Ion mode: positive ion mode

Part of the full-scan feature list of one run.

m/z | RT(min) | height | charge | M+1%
161.094 | 0.93 | 5.1e1 | - | -
885.261 | 0.94 | 5.6e1 | - | -
677.175 | 0.94 | 4.5e1 | - | -
366.111 | 0.94 | 4.5e1 | - | -
133.060 | 0.94 | 4.4e1 | - | -
134.046 | 0.94 | 4.0e1 | - | -
204.084 | 0.94 | 2.9e1 | - | -
1067.317 | 0.95 | 4.7e1 | - | -
109.031 | 0.95 | 4.4e1 | - | -
360.148 | 0.95 | 3.2e1 | - | -
146.091 | 0.96 | 5.0e1 | - | -
836.131 | 0.96 | 3.8e1 | - | -
673.180 | 0.96 | 7.1e1 | - | -
837.136 | 0.96 | 4.2e1 | - | -
776.110 | 0.96 | 3.6e1 | - | -
777.127 | 0.96 | 3.4e1 | - | -
455.008 | 0.97 | 3.1e1 | - | -
519.005 | 0.98 | 3.0e1 | - | -
799.118 | 0.98 | 2.6e1 | - | -
593.007 | 0.98 | 1.3e1 | - | -
363.004 | 0.99 | 3.2e1 | - | -
509.014 | 0.99 | 2.8e1 | - | -
258.110 | 0.99 | 1.3e1 | - | -
321.953 | 1.01 | 1.5e1 | - | -
315.908 | 1.01 | 1.4e1 | - | -
460.205 | 1.01 | 4.0e1 | - | -
212.846 | 1.01 | 1.7e1 | - | -
305.142 | 1.02 | 1.3e1 | - | -
143.954 | 1.04 | 1.1e1 | - | -
128.957 | 1.06 | 1.5e1 | - | -
495.006 | 1.08 | 2.1e1 | - | -
138.059 | 1.08 | 1.7e1 | - | -
205.954 | 1.09 | 3.1e1 | - | -
277.028 | 1.10 | 5.3e1 | - | -
189.040 | 1.10 | 1.8e1 | - | -
396.030 | 1.12 | 1.8e1 | - | -
277.969 | 1.12 | 6.5e1 | - | -
322.973 | 1.12 | 2.6e1 | - | -
115.041 | 1.12 | 2.2e1 | - | -
229.971 | 1.12 | 1.5e1 | - | -
143.033 | 1.12 | 1.4e1 | - | -
130.051 | 1.14 | 3.0e1 | - | -
321.964 | 1.14 | 3.0e1 | - | -
141.961 | 1.14 | 2.4e1 | - | -
365.100 | 1.15 | 1.4e1 | - | -
127.036 | 1.16 | 1.4e1 | - | -
139.036 | 1.16 | 1.2e1 | - | -
325.042 | 1.18 | 2.2e1 | - | -
147.080 | 1.18 | 1.6e1 | - | -
276.118 | 1.18 | 4.7e1 | - | -
113.965 | 1.19 | 3.2e1 | - | -
130.971 | 1.20 | 2.0e1 | - | -
158.963 | 1.23 | 3.5e1 | - | -
277.110 | 1.24 | 2.6e1 | - | -
114.973 | 1.24 | 1.9e1 | - | -
275.989 | 1.25 | 1.7e1 | - | -
174.066 | 1.25 | 1.7e1 | - | -
202.949 | 1.25 | 1.3e1 | - | -
242.980 | 1.25 | 1.0e1 | - | -
117.934 | 1.26 | 1.3e1 | - | -
217.950 | 1.26 | 1.1e1 | - | -
259.964 | 1.27 | 1.6e1 | - | -
247.050 | 1.29 | 1.2e1 | - | -
148.061 | 1.29 | 2.0e1 | - | -
169.992 | 1.29 | 1.7e1 | - | -
157.015 | 1.30 | 2.4e1 | - | -
101.023 | 1.30 | 1.9e1 | - | -
189.036 | 1.30 | 1.8e1 | - | -
485.124 | 1.30 | 1.1e1 | - | -
141.959 | 1.31 | 4.6e1 | - | -
115.042 | 1.31 | 2.6e1 | - | -
112.053 | 1.31 | 2.3e1 | - | -
495.022 | 1.31 | 1.4e1 | - | -
115.036 | 1.32 | 1.6e1 | - | -
364.068 | 1.33 | 5.4e1 | - | -
128.953 | 1.34 | 2.5e1 | - | -
130.048 | 1.34 | 1.9e1 | - | -
130.968 | 1.34 | 2.6e1 | - | -
134.044 | 1.34 | 1.0e1 | - | -
141.015 | 1.35 | 2.6e1 | - | -
222.061 | 1.35 | 2.5e1 | - | -
461.961 | 1.35 | 1.6e1 | - | -
143.034 | 1.36 | 2.3e1 | - | -
123.005 | 1.36 | 1.4e1 | - | -
170.022 | 1.37 | 1.1e1 | - | -
158.961 | 1.38 | 4.2e1 | - | -
303.967 | 1.39 | 1.2e1 | - | -
261.052 | 1.41 | 1.3e1 | - | -
104.055 | 1.42 | 3.3e1 | - | -
123.054 | 1.44 | 1.5e1 | - | -
348.074 | 1.45 | 3.2e1 | - | -
128.951 | 1.46 | 2.1e1 | - | -
163.101 | 1.46 | 1.3e1 | - | -
141.957 | 1.47 | 4.1e1 | - | -
114.970 | 1.47 | 1.3e1 | - | -
463.976 | 1.49 | 3.5e1 | - | -
464.985 | 1.49 | 1.9e1 | - | -
257.948 | 1.49 | 1.7e1 | - | -
170.019 | 1.50 | 3.6e1 | - | -
123.011 | 1.50 | 3.0e1 | - | -
